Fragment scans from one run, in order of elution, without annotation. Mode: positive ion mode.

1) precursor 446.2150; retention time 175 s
Very strong [over 50%]: 374.258, 410.236
Strong [20 to 50%]: 411.240, 412.234
Medium [5 to 20%]: 375.261
Weak [up to 5%]: 168.080

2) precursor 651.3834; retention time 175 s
Very strong [over 50%]: 651.384
Strong [20 to 50%]: 397.176
Medium [5 to 20%]: 210.131, 297.119, 365.148, 398.180, 492.254, 524.280, 619.356
Weak [up to 5%]: 211.137, 232.115, 255.070, 265.090, 279.108, 298.122, 366.152, 382.174, 493.258, 525.286, 620.358

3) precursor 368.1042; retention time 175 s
Very strong [over 50%]: 91.024, 105.041, 160.066, 196.046, 198.044
Strong [20 to 50%]: 79.021, 93.041, 119.058, 127.004, 162.064, 288.114, 290.112, 326.091
Medium [5 to 20%]: 81.038, 92.028, 95.055, 107.057, 112.987, 121.075, 129.003, 133.076, 159.095, 161.068, 186.086, 252.134, 271.089, 289.117, 324.091

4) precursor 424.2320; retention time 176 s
Very strong [over 50%]: 356.226
Strong [20 to 50%]: 357.230, 358.224, 370.243
Medium [5 to 20%]: 88.045, 120.075, 320.248, 371.246, 372.241, 388.253, 392.204, 394.202
Weak [up to 5%]: 334.264, 359.227

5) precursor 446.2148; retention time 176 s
Very strong [over 50%]: 374.259, 410.237
Strong [20 to 50%]: 411.240, 412.234
Medium [5 to 20%]: 375.261, 413.238
Weak [up to 5%]: 394.188

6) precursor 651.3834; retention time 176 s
Very strong [over 50%]: 651.383
Strong [20 to 50%]: 397.177
Medium [5 to 20%]: 210.131, 297.119, 365.149, 398.179, 492.253, 524.281, 619.354
Weak [up to 5%]: 211.134, 232.114, 255.068, 265.092, 279.106, 298.122, 366.152, 525.287, 620.356

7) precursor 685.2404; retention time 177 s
Very strong [over 50%]: 559.323, 603.314, 621.240, 623.238
Strong [20 to 50%]: 560.327, 604.316, 622.244, 624.241, 639.251, 641.250
Medium [5 to 20%]: 197.060, 353.201, 395.197, 415.203, 541.311, 547.285, 605.317, 640.255, 642.253, 683.242, 685.242
Weak [up to 5%]: 227.073, 229.088, 561.328, 625.244

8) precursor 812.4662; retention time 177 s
Very strong [over 50%]: 270.193, 359.134, 444.190, 543.261
Strong [20 to 50%]: 116.043, 256.177, 331.138, 416.158, 445.192, 812.463
Medium [5 to 20%]: 100.083, 137.107, 182.043, 185.108, 271.197, 332.138, 360.137, 410.237, 417.162, 430.176, 446.191, 485.281, 544.262, 545.268, 557.277, 598.337, 697.401, 698.404

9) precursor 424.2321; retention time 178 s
Very strong [over 50%]: 356.226
Strong [20 to 50%]: 357.230, 358.224, 370.242
Medium [5 to 20%]: 88.045, 120.075, 320.248, 371.246, 372.240, 388.254, 392.205, 394.202
Weak [up to 5%]: 334.265, 359.227

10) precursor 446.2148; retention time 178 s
Very strong [over 50%]: 374.258, 410.237
Strong [20 to 50%]: 411.239, 412.235
Medium [5 to 20%]: 375.263, 394.188

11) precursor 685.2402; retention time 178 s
Very strong [over 50%]: 559.323, 603.314, 621.240, 623.238
Strong [20 to 50%]: 415.203, 560.326, 604.317, 622.243, 624.242, 639.250, 641.249
Medium [5 to 20%]: 197.061, 227.072, 353.199, 371.211, 395.197, 416.206, 541.312, 547.287, 561.329, 605.322, 640.255, 642.250, 683.241, 685.239
Weak [up to 5%]: 229.087, 463.262, 625.242

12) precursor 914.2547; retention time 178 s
Very strong [over 50%]: 818.257, 878.276, 914.255
Strong [20 to 50%]: 819.260, 820.255, 879.281, 880.279
Medium [5 to 20%]: 804.238, 821.258, 854.236, 855.237, 856.233, 881.280
Weak [up to 5%]: 424.091, 857.232, 858.232, 882.275

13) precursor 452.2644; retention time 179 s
Very strong [over 50%]: 102.062, 416.286
Strong [20 to 50%]: 120.076, 374.260, 375.263, 384.258, 411.238, 412.237, 413.237, 417.291, 418.284
Medium [5 to 20%]: 93.040, 95.058, 103.064, 348.285, 376.265, 380.303, 385.263, 394.188, 395.193, 396.185, 398.278, 414.240
Weak [up to 5%]: 109.074, 386.248, 397.189, 434.166

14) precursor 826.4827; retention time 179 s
Very strong [over 50%]: 156.079, 383.282, 444.190
Strong [20 to 50%]: 213.142, 256.176, 359.134, 384.286, 571.293
Medium [5 to 20%]: 100.083, 116.043, 128.081, 157.083, 182.043, 182.097, 243.155, 257.179, 331.138, 360.137, 445.193, 468.338, 499.260, 572.296, 584.315, 711.418, 808.471, 826.482
Weak [up to 5%]: 123.091, 446.190

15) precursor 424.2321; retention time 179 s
Very strong [over 50%]: 356.226
Strong [20 to 50%]: 357.230, 358.224, 370.242
Medium [5 to 20%]: 120.075, 320.247, 371.246, 372.241, 388.253, 392.204, 394.201

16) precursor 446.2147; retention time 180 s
Very strong [over 50%]: 374.258, 410.236
Strong [20 to 50%]: 412.234
Medium [5 to 20%]: 375.261, 411.238
Weak [up to 5%]: 413.238

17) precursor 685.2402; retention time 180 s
Very strong [over 50%]: 559.323, 603.313, 621.239, 623.239
Strong [20 to 50%]: 415.203, 560.326, 604.319, 622.244, 624.241, 639.251, 641.249
Medium [5 to 20%]: 197.059, 227.072, 229.089, 353.198, 371.209, 395.197, 416.207, 463.263, 541.312, 547.287, 561.330, 605.318, 625.247, 640.250, 642.252, 683.238, 685.234

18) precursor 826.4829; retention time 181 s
Very strong [over 50%]: 156.079, 383.283, 444.190
Strong [20 to 50%]: 116.043, 213.142, 256.176, 359.133, 384.286, 571.293
Medium [5 to 20%]: 100.083, 123.091, 128.081, 182.043, 182.097, 243.155, 257.180, 331.137, 360.137, 445.193, 468.338, 499.259, 572.296, 584.313, 711.415, 808.470, 826.482
Weak [up to 5%]: 446.191, 573.296

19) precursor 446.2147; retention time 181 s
Very strong [over 50%]: 374.258, 410.237
Strong [20 to 50%]: 411.239, 412.235
Medium [5 to 20%]: 375.261, 394.189

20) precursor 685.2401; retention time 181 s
Very strong [over 50%]: 559.323, 603.312, 621.240, 623.238, 639.251
Strong [20 to 50%]: 415.202, 560.326, 604.318, 622.244, 624.239, 641.250
Medium [5 to 20%]: 229.089, 353.199, 367.201, 371.213, 395.198, 397.192, 416.203, 463.263, 541.313, 547.288, 605.318, 625.245, 640.253, 642.252, 683.239, 685.240
Weak [up to 5%]: 197.060

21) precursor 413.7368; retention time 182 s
Very strong [over 50%]: 100.083
Strong [20 to 50%]: 116.043, 121.038, 182.043, 256.177, 331.136, 383.284
Medium [5 to 20%]: 70.030, 98.996, 101.086, 117.051, 119.059, 122.039, 123.091, 126.995, 183.047, 201.104, 243.155, 257.181, 276.094, 332.139, 341.233, 359.131, 412.200
Weak [up to 5%]: 179.051, 264.110, 304.160, 384.283

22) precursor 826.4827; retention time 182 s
Very strong [over 50%]: 156.079, 383.283, 444.190
Strong [20 to 50%]: 213.142, 256.176, 359.134, 384.286, 571.293
Medium [5 to 20%]: 100.083, 116.043, 128.081, 157.082, 182.043, 182.097, 243.154, 257.180, 331.138, 360.137, 445.193, 446.191, 468.338, 499.258, 572.296, 584.314, 711.417, 808.472, 826.484
Weak [up to 5%]: 123.091

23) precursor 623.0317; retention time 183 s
Very strong [over 50%]: 540.004, 623.032
Strong [20 to 50%]: 477.985, 558.015
Medium [5 to 20%]: 289.932, 331.944, 351.951, 393.964, 413.971, 415.968, 455.983, 475.989, 541.006
Weak [up to 5%]: 269.923, 290.916, 395.959, 457.979

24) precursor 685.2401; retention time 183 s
Very strong [over 50%]: 559.323, 603.313, 621.239, 623.238
Strong [20 to 50%]: 415.202, 560.325, 604.318, 622.242, 624.241, 639.249, 641.249
Medium [5 to 20%]: 227.073, 353.197, 395.195, 463.264, 541.309, 547.287, 561.328, 605.314, 625.243, 640.253, 642.253, 683.239, 683.436, 685.241
Weak [up to 5%]: 229.086, 367.201, 371.212

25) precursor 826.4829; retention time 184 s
Very strong [over 50%]: 156.079, 383.283, 444.190
Strong [20 to 50%]: 213.142, 256.176, 359.133, 384.286, 571.294
Medium [5 to 20%]: 100.083, 116.043, 128.081, 157.082, 182.043, 182.097, 243.155, 257.180, 331.138, 360.138, 445.193, 446.192, 468.338, 499.258, 572.297, 584.312, 711.417, 808.470, 826.482
Weak [up to 5%]: 123.090

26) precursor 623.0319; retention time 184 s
Very strong [over 50%]: 540.003, 623.031
Strong [20 to 50%]: 477.985, 558.015
Medium [5 to 20%]: 289.931, 331.943, 351.951, 393.964, 413.970, 415.966, 455.982, 457.979, 475.990, 541.007
Weak [up to 5%]: 269.924, 290.916, 333.939, 353.945

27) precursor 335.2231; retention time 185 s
Very strong [over 50%]: 222.131
Strong [20 to 50%]: 95.055, 109.073
Medium [5 to 20%]: 91.024, 194.136, 195.137, 223.134, 256.248, 278.271, 319.216
Weak [up to 5%]: 67.019, 69.035, 81.038, 93.040, 148.988, 239.090, 335.219

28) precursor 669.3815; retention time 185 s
Very strong [over 50%]: 142.062, 324.218
Strong [20 to 50%]: 114.064, 211.126, 220.079, 402.232, 515.319
Medium [5 to 20%]: 143.065, 154.135, 164.084, 192.082, 195.128, 196.113, 221.084, 255.156, 305.172, 325.221, 403.229, 516.321
Weak [up to 5%]: 193.115, 289.143, 667.314

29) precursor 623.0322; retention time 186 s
Very strong [over 50%]: 540.004, 623.032
Strong [20 to 50%]: 393.964, 475.990, 477.987, 558.015
Medium [5 to 20%]: 289.930, 331.943, 351.951, 413.970, 415.966, 455.983, 457.980, 541.008
Weak [up to 5%]: 287.936, 290.915, 291.928, 329.949, 353.947, 373.958, 395.959, 478.981

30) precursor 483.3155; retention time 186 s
Very strong [over 50%]: 483.315
Strong [20 to 50%]: 345.205
Weak [up to 5%]: 346.209, 481.299

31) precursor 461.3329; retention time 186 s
Very strong [over 50%]: 136.051, 168.080, 185.108, 323.222
Medium [5 to 20%]: 153.079, 169.084, 186.112, 324.226
Weak [up to 5%]: 137.055

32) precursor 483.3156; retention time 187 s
Very strong [over 50%]: 483.315
Medium [5 to 20%]: 345.206
Weak [up to 5%]: 346.209, 481.300

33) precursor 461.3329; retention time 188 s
Very strong [over 50%]: 136.051, 168.080, 185.109, 323.222
Medium [5 to 20%]: 137.054, 153.079, 169.083, 186.111, 324.226

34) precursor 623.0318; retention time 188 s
Very strong [over 50%]: 540.004, 623.032
Strong [20 to 50%]: 477.986, 558.015
Medium [5 to 20%]: 289.931, 331.944, 351.952, 393.963, 413.971, 415.966, 455.983, 457.978, 475.989, 541.008
Weak [up to 5%]: 269.923, 287.936, 333.941, 373.957

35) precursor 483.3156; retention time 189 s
Very strong [over 50%]: 483.315
Strong [20 to 50%]: 345.206
Weak [up to 5%]: 343.189, 346.210, 408.223, 481.299

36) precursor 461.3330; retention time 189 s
Very strong [over 50%]: 168.080, 185.108
Strong [20 to 50%]: 136.051, 323.223
Medium [5 to 20%]: 153.079, 169.084, 186.111, 324.225
Weak [up to 5%]: 137.054, 392.185

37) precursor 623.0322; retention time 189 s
Very strong [over 50%]: 540.004, 623.032
Strong [20 to 50%]: 477.986, 558.015
Medium [5 to 20%]: 289.930, 331.944, 351.951, 393.963, 413.970, 415.966, 455.982, 457.980, 475.990, 541.007
Weak [up to 5%]: 353.947

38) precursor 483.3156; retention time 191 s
Very strong [over 50%]: 483.315
Medium [5 to 20%]: 345.205, 408.222
Weak [up to 5%]: 263.034, 319.101, 343.190, 346.208, 372.240, 375.163, 409.224, 410.220, 444.199, 446.197, 481.300

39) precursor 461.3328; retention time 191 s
Very strong [over 50%]: 136.051, 168.080, 185.108, 323.222
Strong [20 to 50%]: 390.189, 392.186
Medium [5 to 20%]: 120.075, 137.055, 153.079, 169.083, 186.111, 324.225, 354.210, 356.208, 368.226, 391.192, 393.189, 394.186, 404.204, 406.202, 428.164
Weak [up to 5%]: 291.194, 355.213

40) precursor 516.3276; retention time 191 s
Very strong [over 50%]: 428.271, 516.326
Strong [20 to 50%]: 306.192, 391.237, 429.275
Medium [5 to 20%]: 388.241, 396.244
Weak [up to 5%]: 389.241, 392.239, 397.247

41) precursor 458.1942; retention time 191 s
Very strong [over 50%]: 168.080, 185.109, 390.189, 392.186
Strong [20 to 50%]: 120.075, 136.051, 323.222, 354.210, 391.192, 404.205
Medium [5 to 20%]: 88.044, 102.063, 153.079, 324.227, 355.213, 356.209, 368.228, 393.188, 405.208, 406.204, 422.217, 424.212, 426.166, 428.164, 440.182, 442.179, 458.192
Weak [up to 5%]: 169.083

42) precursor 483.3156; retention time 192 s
Very strong [over 50%]: 483.315
Strong [20 to 50%]: 345.205, 408.221
Medium [5 to 20%]: 409.224, 410.219, 444.198, 446.196
Weak [up to 5%]: 263.033, 319.098, 343.191, 346.208, 372.241, 375.165, 411.221, 445.203, 447.199, 481.301

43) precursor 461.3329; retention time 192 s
Very strong [over 50%]: 168.080, 185.108, 323.222, 354.211, 390.189, 392.186
Strong [20 to 50%]: 120.075, 136.051, 356.207, 391.193, 393.189, 404.205, 406.202, 428.164
Medium [5 to 20%]: 88.044, 102.062, 153.079, 169.084, 324.225, 355.214, 368.227, 370.225, 394.185, 405.208, 407.205, 424.212, 430.162, 442.181

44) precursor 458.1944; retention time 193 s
Very strong [over 50%]: 390.189, 392.186
Strong [20 to 50%]: 120.075, 168.080, 354.211, 391.192, 404.205
Medium [5 to 20%]: 88.045, 102.062, 136.051, 185.109, 323.222, 355.214, 356.208, 368.226, 393.190, 394.185, 405.209, 406.202, 422.216, 426.167, 428.164, 440.183, 442.180, 458.193
Weak [up to 5%]: 153.079, 424.214

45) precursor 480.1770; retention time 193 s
Very strong [over 50%]: 408.221
Strong [20 to 50%]: 345.206, 409.223, 410.219, 444.198
Medium [5 to 20%]: 372.242, 445.205, 446.196
Weak [up to 5%]: 346.208

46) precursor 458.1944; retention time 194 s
Very strong [over 50%]: 390.189, 392.186
Strong [20 to 50%]: 120.075, 354.210, 391.191, 404.204
Medium [5 to 20%]: 88.045, 102.062, 136.050, 168.081, 185.108, 323.222, 355.213, 356.209, 368.227, 393.188, 405.207, 406.202, 422.215, 426.166, 428.163, 440.182, 442.179, 458.195
Weak [up to 5%]: 370.225, 424.213

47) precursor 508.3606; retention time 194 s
Very strong [over 50%]: 178.102
Strong [20 to 50%]: 161.074, 266.161, 444.306, 476.332
Medium [5 to 20%]: 122.033, 133.075, 160.090, 179.088, 179.105, 196.114, 267.165, 356.248, 445.309, 477.335
Weak [up to 5%]: 374.260

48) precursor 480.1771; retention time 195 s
Very strong [over 50%]: 408.221
Strong [20 to 50%]: 409.224, 410.218, 444.198
Medium [5 to 20%]: 345.206, 372.242, 445.201, 446.195
Weak [up to 5%]: 411.220, 428.151

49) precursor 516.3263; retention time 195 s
Very strong [over 50%]: 428.271, 516.327
Strong [20 to 50%]: 306.193, 429.272
Medium [5 to 20%]: 396.246, 397.248, 430.272
Weak [up to 5%]: 307.199

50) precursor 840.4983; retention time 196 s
Very strong [over 50%]: 397.299, 444.189
Strong [20 to 50%]: 156.079, 213.142, 270.192, 359.134, 398.302, 445.193, 571.294, 840.498
Medium [5 to 20%]: 100.083, 116.043, 128.081, 157.083, 182.043, 182.098, 243.155, 271.196, 331.137, 360.136, 446.191, 482.354, 513.276, 572.296, 598.331, 725.435, 822.488
Weak [up to 5%]: 573.296

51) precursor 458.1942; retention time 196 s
Very strong [over 50%]: 390.189, 392.186
Strong [20 to 50%]: 120.075, 354.210, 391.192, 404.205
Medium [5 to 20%]: 88.045, 136.051, 168.081, 185.108, 323.223, 355.215, 356.207, 368.228, 393.189, 405.208, 406.202, 422.216, 426.167, 428.164, 440.184, 442.180
Weak [up to 5%]: 102.062, 370.225, 394.183, 424.211, 458.196

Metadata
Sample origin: Moorena bouillonii
Mass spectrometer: impact HD
Latitude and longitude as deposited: 13.25 N, 144.65 E
Shrimp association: shrimp
Material: cyanobacterial biomass
Extract: dichloromethane-methanol (2:1)
Setting: Guam
Title: Moorena bouillonii extracts
Tags: Cyanobacterium, Moorena bouillonii
